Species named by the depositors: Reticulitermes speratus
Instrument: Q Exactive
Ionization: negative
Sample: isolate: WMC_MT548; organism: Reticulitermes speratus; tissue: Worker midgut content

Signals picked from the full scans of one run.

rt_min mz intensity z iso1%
55.43 468.0145 2.0e4 - -
55.43 321.9643 1.7e4 - -
55.47 343.0446 1.5e4 - -
55.47 253.1441 1.5e4 - -
55.47 348.8953 1.4e4 - -
55.50 480.9887 2.6e4 - -
55.50 376.9630 1.5e4 - -
55.54 280.9825 2.7e4 - -
55.54 430.8951 1.6e4 - -
55.60 332.8829 2.1e4 - -
55.60 299.8657 1.9e4 - -
55.60 381.9996 1.6e4 - -
55.63 268.0068 3.8e4 - -
55.63 296.9973 2.6e4 - -
55.63 300.0047 1.6e4 - -
55.63 346.8638 1.5e4 - -
55.63 320.8635 1.5e4 - -
55.66 308.8567 1.7e4 - -
55.66 525.8422 1.6e4 - -
55.66 260.9159 1.4e4 - -
55.66 230.9854 1.3e4 - -
55.70 476.0823 2.0e4 - -
55.70 416.0253 2.0e4 - -
55.70 391.7861 1.8e4 - -
55.70 458.0723 1.7e4 - -
55.70 424.9287 1.5e4 - -
55.70 546.8063 1.4e4 - -
55.70 274.8587 1.3e4 - -
55.74 376.0217 2.7e4 - -
55.77 515.7700 1.7e4 - -
55.77 262.8577 1.6e4 - -
55.77 348.8685 1.5e4 - -
55.77 342.8768 1.4e4 - -
55.81 401.0434 2.2e4 - -
55.81 504.8013 1.8e4 - -
55.84 507.7954 1.4e4 - -
55.88 438.9279 1.9e4 - -
55.88 569.7046 1.7e4 - -
55.88 654.7183 1.4e4 - -
55.88 270.8791 1.4e4 - -
55.91 416.8450 3.7e4 - -
55.91 545.9918 1.5e4 - -
55.95 677.6969 2.1e4 - -
55.95 350.9289 2.0e4 - -
55.98 488.7538 2.2e4 - -
55.98 517.7731 1.9e4 - -
55.98 351.8667 1.8e4 - -
55.98 281.0026 1.5e4 - -
55.98 231.0867 1.3e4 - -
55.98 464.0286 1.3e4 - -
56.02 503.7811 2.1e4 - -
56.02 242.9365 1.6e4 - -
56.02 520.7750 1.6e4 - -
56.02 431.9954 1.5e4 - -
56.06 641.7927 2.3e4 - -
56.06 507.7965 2.2e4 - -
56.06 469.9257 2.2e4 - -
56.06 326.1870 2.1e4 - -
56.06 637.7030 1.8e4 - -
56.06 502.0821 1.8e4 - -
56.06 374.9889 1.6e4 - -
56.06 231.1231 1.4e4 - -
56.10 307.8973 3.2e4 - -
56.10 468.0143 2.6e4 - -
56.10 326.8458 1.8e4 - -
56.10 380.9568 1.7e4 - -
56.10 235.9333 1.7e4 - -
56.10 231.9171 1.6e4 - -
56.13 484.8341 1.8e4 - -
56.13 434.8180 1.8e4 - -
56.13 237.9297 1.7e4 - -
56.16 460.0352 1.5e4 - -
56.19 259.9266 2.4e4 - -
56.19 263.8657 1.5e4 - -
56.23 659.7142 2.2e4 - -
56.23 537.7471 1.7e4 - -
56.23 424.9297 1.7e4 - -
56.27 333.9390 1.5e4 - -
56.30 453.9628 4.0e4 - -
56.30 373.9785 2.5e4 - -
56.30 495.7902 2.3e4 - -
56.30 515.7706 2.3e4 - -
56.30 646.7135 2.2e4 - -
56.30 520.7745 2.1e4 - -
56.30 486.7862 2.1e4 - -
56.30 454.7881 1.9e4 - -
56.30 430.8947 1.8e4 - -
56.30 326.8295 1.8e4 - -
56.30 399.9265 1.6e4 - -
56.30 348.9835 1.5e4 - -
56.34 239.1284 2.5e4 - -
56.34 342.8767 2.1e4 - -
56.34 509.7954 1.9e4 - -
56.34 466.8633 1.4e4 - -
56.34 514.8354 1.4e4 - -
56.37 265.1476 2.5e4 - -
56.37 483.7948 1.8e4 - -
56.37 699.6715 1.6e4 - -
56.37 553.8872 1.6e4 - -
56.37 554.0586 1.4e4 - -
56.37 454.9767 1.3e4 - -
56.40 391.8166 1.8e4 - -
56.40 595.7514 1.4e4 - -
56.43 248.9214 2.2e4 - -
56.43 311.9728 1.7e4 - -
56.43 471.8340 1.3e4 - -
56.47 357.9775 2.4e4 - -
56.47 328.9567 2.0e4 - -
56.50 227.8936 2.6e4 - -
56.50 282.9499 2.6e4 - -
56.50 512.7919 2.5e4 - -
56.50 616.7114 2.4e4 - -
56.50 375.8424 2.4e4 - -
56.50 541.7843 1.7e4 - -
56.50 304.8689 1.5e4 - -
56.50 699.6401 1.4e4 - -
56.50 644.7128 1.3e4 - -
56.54 631.8507 3.7e4 - -
56.54 469.9256 2.3e4 - -
56.54 539.7468 2.2e4 - -
56.54 504.7786 2.1e4 - -
56.54 543.7981 1.7e4 - -
56.54 517.7734 1.4e4 - -
56.58 441.7851 2.2e4 - -
56.58 344.9782 2.1e4 - -
56.58 274.8895 1.6e4 - -
56.61 391.0307 2.6e4 - -
56.61 290.8533 2.6e4 - -
56.61 637.7028 1.8e4 - -
56.61 334.9553 1.8e4 - -
56.61 358.8506 1.4e4 - -
56.61 325.9597 1.4e4 - -
56.65 378.9799 2.1e4 - -
56.65 326.1868 1.9e4 - -
56.65 324.9640 1.8e4 - -
56.65 659.7143 1.8e4 - -
56.65 340.2025 1.7e4 - -
56.65 650.6776 1.4e4 - -
56.68 744.6686 3.9e4 - -
56.68 496.0461 2.6e4 - -
56.68 535.7717 1.9e4 - -
56.68 383.8560 1.7e4 - -
56.72 244.9849 2.0e4 - -
56.72 331.8846 1.8e4 - -
56.72 453.0032 1.7e4 - -
56.75 344.9447 2.2e4 - -
56.75 230.9855 1.5e4 - -
56.75 330.9580 1.4e4 - -
56.79 295.0429 1.7e4 - -
56.79 309.9417 1.5e4 - -
56.79 300.9982 1.5e4 - -
56.83 399.9262 1.6e4 - -
56.86 362.8747 3.9e4 - -
56.86 355.1003 3.2e4 - -
56.86 484.7888 2.8e4 - -
56.86 457.7839 2.8e4 - -
56.86 229.9365 2.0e4 - -
56.86 537.7470 1.8e4 - -
56.86 677.6976 1.5e4 - -
56.86 434.8918 1.4e4 - -
56.90 305.9359 3.8e4 - -
56.90 654.7197 2.1e4 - -
56.90 503.7804 1.9e4 - -
56.90 276.8895 1.3e4 - -
56.90 451.8676 1.3e4 - -
56.94 559.8357 4.5e4 - -
56.94 520.2143 4.1e4 - -
56.94 252.9961 2.7e4 - -
56.94 441.9731 1.7e4 - -
56.94 297.8685 1.7e4 - -
56.94 395.9416 1.5e4 - -
56.97 637.7026 2.2e4 - -
56.97 309.8944 2.2e4 - -
56.97 520.7746 2.1e4 - -
56.97 506.0744 1.6e4 - -
56.97 283.9578 1.5e4 - -
56.97 427.8788 1.5e4 - -
57.00 369.8428 2.9e4 - -
57.00 377.8610 2.5e4 - -
57.00 434.8181 1.8e4 - -
57.00 235.9180 1.7e4 - -
57.00 233.9461 1.4e4 - -
57.04 367.9070 3.9e4 - -
57.04 584.7438 2.5e4 - -
57.04 344.9783 2.1e4 - -
57.04 610.2644 2.0e4 - -
57.04 431.9953 1.6e4 - -
57.08 572.8860 3.0e4 - -
57.08 325.9931 2.5e4 - -
57.08 416.0255 2.2e4 - -
57.08 349.9026 1.9e4 - -
57.08 397.9080 1.8e4 - -
57.08 375.8425 1.6e4 - -
57.08 491.2613 1.5e4 - -
57.12 232.9310 3.7e4 - -
57.12 372.0070 2.3e4 - -
57.12 411.9159 1.6e4 - -
57.12 457.9142 1.6e4 - -
57.12 378.7775 1.5e4 - -
57.12 466.8631 1.4e4 - -
57.16 596.1073 1.9e4 - -
57.16 391.8165 1.5e4 - -
57.19 428.5648 3.5e4 - -
57.23 556.8391 3.5e4 - -
57.23 337.8614 2.7e4 - -
57.23 312.1716 2.6e4 - -
57.23 326.8460 1.9e4 - -
57.23 321.9072 1.9e4 - -
57.23 488.7535 1.7e4 - -
57.26 453.9990 3.1e4 - -
57.26 482.8378 3.1e4 - -
57.26 621.7284 1.9e4 - -
57.26 244.9850 1.8e4 - -
57.26 539.7467 1.8e4 - -
57.26 309.9419 1.4e4 - -
57.30 371.9980 3.2e4 - -
57.30 273.9180 3.1e4 - -
57.30 662.7112 2.6e4 - -
57.30 511.8387 1.8e4 - -
57.30 381.9995 1.8e4 - -
57.30 344.9447 1.3e4 - -
57.32 452.7883 3.2e4 - -
57.32 308.8570 2.8e4 - -
57.32 326.1871 2.3e4 - -
57.32 517.7726 2.3e4 - -
57.32 458.0722 1.9e4 - -
57.32 239.1283 1.6e4 - -
57.36 395.9073 3.8e4 - -
57.36 553.8877 2.3e4 - -
57.36 468.0142 2.0e4 - -
57.36 537.7471 1.9e4 - -
57.36 263.8657 1.6e4 - -
57.36 454.7887 1.4e4 - -
57.40 270.9625 1.8e4 - -
57.40 506.0769 1.8e4 - -
57.40 358.8505 1.4e4 - -
57.44 375.8422 3.2e4 - -
57.44 614.7138 2.4e4 - -
57.44 394.9105 2.4e4 - -
57.44 334.8635 2.3e4 - -
57.44 309.8945 2.3e4 - -
57.44 438.9280 2.3e4 - -
57.44 333.9388 2.0e4 - -
57.44 471.8343 1.6e4 - -
57.47 613.7152 3.5e4 - -
57.47 484.7883 2.8e4 - -
57.47 496.0459 2.7e4 - -
57.47 401.9240 1.7e4 - -
57.47 356.0589 1.5e4 - -
57.51 486.7699 2.4e4 - -
57.51 290.8535 1.8e4 - -
57.54 584.7442 3.3e4 - -
57.54 328.9560 1.9e4 - -
57.54 344.9782 1.8e4 - -
57.54 427.8786 1.7e4 - -
57.58 569.8886 3.4e4 - -
57.58 351.8665 2.1e4 - -
57.61 325.9594 1.5e4 - -
57.65 699.6718 2.1e4 - -
57.65 348.8684 1.7e4 - -
57.65 460.0349 1.6e4 - -
57.65 464.0277 1.3e4 - -
57.69 430.8942 1.9e4 - -
57.69 299.8655 1.8e4 - -
57.69 466.9762 1.7e4 - -
57.69 644.7133 1.6e4 - -
57.69 560.9468 1.4e4 - -
57.72 319.9230 2.6e4 - -
57.72 261.8506 2.2e4 - -
57.72 381.9993 1.9e4 - -
57.72 653.3143 1.7e4 - -
57.72 391.8166 1.5e4 - -
57.72 625.8185 1.3e4 - -
57.76 343.0447 1.6e4 - -
57.76 324.9637 1.6e4 - -
57.76 610.2640 1.4e4 - -
57.76 368.0223 1.3e4 - -
57.80 360.9749 3.7e4 - -
57.80 617.7106 3.5e4 - -
57.80 452.0406 2.7e4 - -
57.80 229.9365 2.2e4 - -
57.80 504.8009 2.0e4 - -
57.80 342.8768 1.8e4 - -
57.80 226.9227 1.3e4 - -
57.80 648.7118 1.3e4 - -
57.83 311.8514 2.9e4 - -
57.83 308.8566 1.7e4 - -
57.83 378.7773 1.6e4 - -
57.87 463.7665 2.9e4 - -
57.90 229.9199 2.3e4 - -
57.90 441.7847 2.0e4 - -
57.90 401.0435 1.7e4 - -
57.94 324.8455 4.0e4 - -
57.94 427.8787 2.9e4 - -
57.94 504.7776 2.6e4 - -
57.94 482.7881 2.6e4 - -
57.94 340.8588 2.5e4 - -
57.94 621.7284 2.2e4 - -
57.94 511.8382 1.8e4 - -
57.94 334.9554 1.8e4 - -
57.94 243.9526 1.7e4 - -
57.94 453.0031 1.7e4 - -
57.94 350.9104 1.6e4 - -
57.98 390.8694 4.5e4 - -
57.98 338.0486 4.3e4 - -
57.98 263.8891 3.2e4 - -
57.98 637.7025 2.9e4 - -
57.98 659.7139 2.3e4 - -
57.98 256.9391 2.3e4 - -
57.98 331.8846 2.2e4 - -
57.98 416.0251 2.2e4 - -
57.98 488.7540 1.7e4 - -
57.98 381.8571 1.6e4 - -
58.01 515.7856 3.9e4 - -
58.01 342.8538 3.1e4 - -
58.01 677.6980 2.3e4 - -
58.01 517.7727 1.8e4 - -
58.01 554.7422 1.8e4 - -
58.01 471.7830 1.6e4 - -
58.01 300.0039 1.6e4 - -
58.01 316.9087 1.5e4 - -
58.05 353.8550 4.2e4 - -
58.05 503.7806 1.9e4 - -
58.05 333.9750 1.7e4 - -
58.05 290.8533 1.7e4 - -
58.05 262.8578 1.4e4 - -
58.09 662.7109 3.0e4 - -
58.09 278.9868 2.3e4 - -
58.09 326.8460 1.5e4 - -
58.12 331.9782 3.2e4 - -
58.12 466.7911 1.4e4 - -
58.19 274.8896 1.9e4 - -
58.23 488.7545 2.2e4 - -
58.23 253.1441 1.9e4 - -
58.23 554.8379 1.7e4 - -
58.23 356.0590 1.4e4 - -
58.26 346.9939 2.4e4 - -
58.26 497.8840 2.2e4 - -
58.26 242.9429 2.1e4 - -
58.26 372.0069 1.8e4 - -
58.26 244.9851 1.6e4 - -
58.26 248.9214 1.6e4 - -
58.30 535.2252 2.2e4 - -
58.30 237.9297 1.9e4 - -
58.30 545.9915 1.8e4 - -
58.30 344.9448 1.7e4 - -
58.30 283.9465 1.3e4 - -
58.33 293.1757 3.1e4 - -
58.33 654.7182 1.8e4 - -
58.33 382.8823 1.8e4 - -
58.33 434.8914 1.4e4 - -
58.37 486.7870 1.5e4 - -
58.41 553.8871 2.1e4 - -
58.41 307.0053 1.7e4 - -
58.41 391.9841 1.7e4 - -
58.41 509.7958 1.6e4 - -
58.44 381.9994 1.6e4 - -
58.44 466.8633 1.4e4 - -
58.47 657.7162 2.0e4 - -
58.47 350.9292 1.8e4 - -
58.47 520.7742 1.7e4 - -
58.47 483.7937 1.4e4 - -
58.51 483.9779 4.1e4 - -
58.51 588.8535 2.8e4 - -
58.51 274.8586 1.8e4 - -
58.51 602.9941 1.7e4 - -
58.55 641.7929 3.2e4 - -
58.55 303.9130 3.1e4 - -
58.55 509.2089 2.6e4 - -
58.55 614.7139 2.2e4 - -
58.55 332.8827 1.7e4 - -
58.55 326.8460 1.4e4 - -
58.55 262.8579 1.4e4 - -
58.59 503.7809 2.3e4 - -
58.59 433.0769 2.1e4 - -
58.59 365.8835 1.9e4 - -
58.59 567.7925 1.9e4 - -
58.59 610.2647 1.7e4 - -
58.59 464.0271 1.7e4 - -
58.59 699.6411 1.6e4 - -
58.59 546.8066 1.6e4 - -
58.62 357.9777 2.3e4 - -
58.62 659.7141 2.2e4 - -
58.62 333.9391 1.8e4 - -
58.62 459.7814 1.5e4 - -
58.66 574.8219 3.8e4 - -
58.66 395.7794 3.2e4 - -
58.66 358.8505 2.3e4 - -
58.66 395.9259 2.0e4 - -
58.66 323.8996 1.9e4 - -
58.66 514.8358 1.6e4 - -
58.66 231.0865 1.6e4 - -
58.66 511.8387 1.5e4 - -
58.66 502.0817 1.5e4 - -
58.69 508.9100 3.4e4 - -
58.69 321.9072 2.0e4 - -
58.73 572.8865 2.8e4 - -
58.73 486.7699 2.4e4 - -
58.73 325.9595 1.9e4 - -
58.73 299.8655 1.9e4 - -
